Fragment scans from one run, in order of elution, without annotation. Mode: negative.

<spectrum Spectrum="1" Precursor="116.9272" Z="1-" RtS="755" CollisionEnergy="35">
<masses>60.9917 72.9683 73.0281 74.9923 99.0079 99.9244 100.9247 116.9272</masses>
<heights>6 2 3 1 1 16 1 100</heights>
</spectrum>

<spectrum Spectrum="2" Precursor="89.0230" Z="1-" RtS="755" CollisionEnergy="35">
<masses>60.9915 62.9346 71.0124 87.0078 89.0230</masses>
<heights>2 2 2 2 100</heights>
</spectrum>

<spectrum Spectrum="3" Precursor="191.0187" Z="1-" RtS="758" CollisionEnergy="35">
<masses>57.0331 71.0125 85.0281 86.0319 87.0074 88.0110 111.0074 112.0108 129.0178 191.0186</masses>
<heights>6 2 29 3 66 5 100 13 6 6</heights>
</spectrum>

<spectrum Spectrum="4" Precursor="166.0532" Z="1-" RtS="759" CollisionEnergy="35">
<masses>60.9916 68.9944 79.9559 80.9638 122.0314 122.9665 140.9765 166.0531</masses>
<heights>1 14 34 3 1 2 2 100</heights>
</spectrum>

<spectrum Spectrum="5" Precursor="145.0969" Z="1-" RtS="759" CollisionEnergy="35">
<masses>56.9945 83.0487 100.9839 101.0593 102.0547 128.0336 145.0970</masses>
<heights>19 3 3 5 11 7 100</heights>
</spectrum>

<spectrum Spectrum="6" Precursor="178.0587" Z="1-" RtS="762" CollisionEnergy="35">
<masses>82.0499 85.0281 87.0073 90.9695 97.0278 99.0072 108.9327 117.0181 134.9718 161.0448</masses>
<heights>21 36 100 22 26 24 43 36 42 88</heights>
</spectrum>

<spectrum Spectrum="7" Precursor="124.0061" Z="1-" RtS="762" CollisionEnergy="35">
<masses>79.9561 124.0060</masses>
<heights>31 100</heights>
</spectrum>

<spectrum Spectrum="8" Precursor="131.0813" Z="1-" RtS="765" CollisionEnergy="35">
<masses>51.9157 87.0437 88.0391 114.0185 131.0813</masses>
<heights>2 9 5 3 100</heights>
</spectrum>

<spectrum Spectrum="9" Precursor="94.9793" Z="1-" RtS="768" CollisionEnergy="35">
<masses>76.9686 94.9792</masses>
<heights>100 59</heights>
</spectrum>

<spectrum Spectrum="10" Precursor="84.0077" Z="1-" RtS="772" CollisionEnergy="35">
<masses>54.2839 67.3190</masses>
<heights>76 100</heights>
</spectrum>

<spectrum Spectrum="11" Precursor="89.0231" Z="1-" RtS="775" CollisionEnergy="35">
<masses>58.0046 59.0125 65.8963 66.0576 71.0125 74.9894 75.9608</masses>
<heights>8 20 5 5 5 100 10</heights>
</spectrum>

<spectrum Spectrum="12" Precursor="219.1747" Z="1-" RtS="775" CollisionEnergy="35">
<masses>219.0820 219.1306 219.1747 219.2564</masses>
<heights>1 1 100 1</heights>
</spectrum>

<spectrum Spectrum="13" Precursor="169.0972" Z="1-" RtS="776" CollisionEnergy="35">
<masses>77.0489 169.0971</masses>
<heights>5 100</heights>
</spectrum>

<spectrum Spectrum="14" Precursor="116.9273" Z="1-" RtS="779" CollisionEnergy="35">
<masses>60.9917 72.9684 73.0281 74.9924 99.9244 116.9272</masses>
<heights>7 3 3 2 18 100</heights>
</spectrum>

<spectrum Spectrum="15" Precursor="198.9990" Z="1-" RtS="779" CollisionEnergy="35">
<masses>58.9925 68.9943 78.9576 128.9955 146.9862 154.9593 172.9765 176.9411 180.9413</masses>
<heights>18 27 3 100 15 4 2 4 2</heights>
</spectrum>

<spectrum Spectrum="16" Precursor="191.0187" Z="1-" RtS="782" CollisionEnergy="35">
<masses>57.0331 85.0282 87.0074 88.0109 101.0232 111.0075 112.0109 129.0182 164.9386 191.0194</masses>
<heights>10 30 100 4 4 85 15 10 12 6</heights>
</spectrum>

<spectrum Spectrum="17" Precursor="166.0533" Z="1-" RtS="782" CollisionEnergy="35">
<masses>56.9943 60.9918 68.9944 79.9559 80.9638 122.0319 122.9664 140.9769 166.0532</masses>
<heights>1 2 11 36 3 2 6 3 100</heights>
</spectrum>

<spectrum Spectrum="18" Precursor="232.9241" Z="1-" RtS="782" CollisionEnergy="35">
<masses>83.0493 210.9175 214.8834 214.8912 214.9133 232.9242</masses>
<heights>2 4 4 4 100 64</heights>
</spectrum>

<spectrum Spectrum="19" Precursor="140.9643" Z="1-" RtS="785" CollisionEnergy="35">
<masses>74.9924 75.9931 78.9579 140.9645</masses>
<heights>100 7 2 3</heights>
</spectrum>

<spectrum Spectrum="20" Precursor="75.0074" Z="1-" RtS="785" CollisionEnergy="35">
<masses>53.8601 61.0971 63.4902 66.2256 73.0280 75.0074</masses>
<heights>3 3 3 4 4 100</heights>
</spectrum>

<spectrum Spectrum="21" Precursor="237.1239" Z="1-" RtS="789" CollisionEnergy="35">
<masses>61.9870 78.9576 166.0532 181.1231 193.1338 195.8828 200.8990 218.9111 237.1240</masses>
<heights>5 6 17 2 13 3 3 5 100</heights>
</spectrum>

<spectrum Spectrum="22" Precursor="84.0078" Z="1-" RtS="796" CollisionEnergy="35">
<masses>64.6711 77.4927 77.6644</masses>
<heights>84 100 88</heights>
</spectrum>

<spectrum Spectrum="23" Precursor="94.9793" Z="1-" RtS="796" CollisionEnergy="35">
<masses>76.9686 94.9792</masses>
<heights>100 59</heights>
</spectrum>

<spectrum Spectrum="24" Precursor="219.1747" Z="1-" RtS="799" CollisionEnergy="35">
<masses>78.9576 219.1746</masses>
<heights>1 100</heights>
</spectrum>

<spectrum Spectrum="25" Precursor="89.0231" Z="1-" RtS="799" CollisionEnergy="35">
<masses>59.0124 60.9919 67.8885 71.0124 73.0101 86.1126 89.0230</masses>
<heights>2 2 2 3 3 2 100</heights>
</spectrum>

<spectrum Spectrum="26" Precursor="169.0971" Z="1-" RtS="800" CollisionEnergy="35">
<masses>91.1011 112.0561 125.0953 142.1225 161.1999 169.0970</masses>
<heights>6 8 15 8 9 100</heights>
</spectrum>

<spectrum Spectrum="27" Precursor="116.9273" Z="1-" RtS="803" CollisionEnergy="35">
<masses>60.9917 72.9683 73.0281 74.9923 85.0987 99.9244 99.9525 100.9245 112.1343 116.9272</masses>
<heights>8 3 4 2 1 17 1 1 1 100</heights>
</spectrum>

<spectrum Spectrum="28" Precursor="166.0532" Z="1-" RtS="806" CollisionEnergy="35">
<masses>60.9917 68.9944 79.9559 80.9638 122.0316 122.9662 140.9766 166.0531</masses>
<heights>2 10 36 3 1 7 3 100</heights>
</spectrum>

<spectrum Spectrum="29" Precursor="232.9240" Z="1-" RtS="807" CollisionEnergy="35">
<masses>83.0488 110.9818 210.9184 214.8821 214.9131 232.9242</masses>
<heights>4 3 4 4 100 77</heights>
</spectrum>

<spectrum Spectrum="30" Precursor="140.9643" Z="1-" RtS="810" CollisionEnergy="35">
<masses>56.9944 74.9924 75.9932 140.9643</masses>
<heights>2 100 6 3</heights>
</spectrum>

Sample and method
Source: Mus musculus
MS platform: Thermo Q Exactive Orbitrap
Treatment: 13C-glucose infusion of dam for 3 hours
Health: diabetic pregnancy (hyperglycemic)
Genotype: Akita diabetic dam
Time: embryonic day 18
Material: fetal brain
Run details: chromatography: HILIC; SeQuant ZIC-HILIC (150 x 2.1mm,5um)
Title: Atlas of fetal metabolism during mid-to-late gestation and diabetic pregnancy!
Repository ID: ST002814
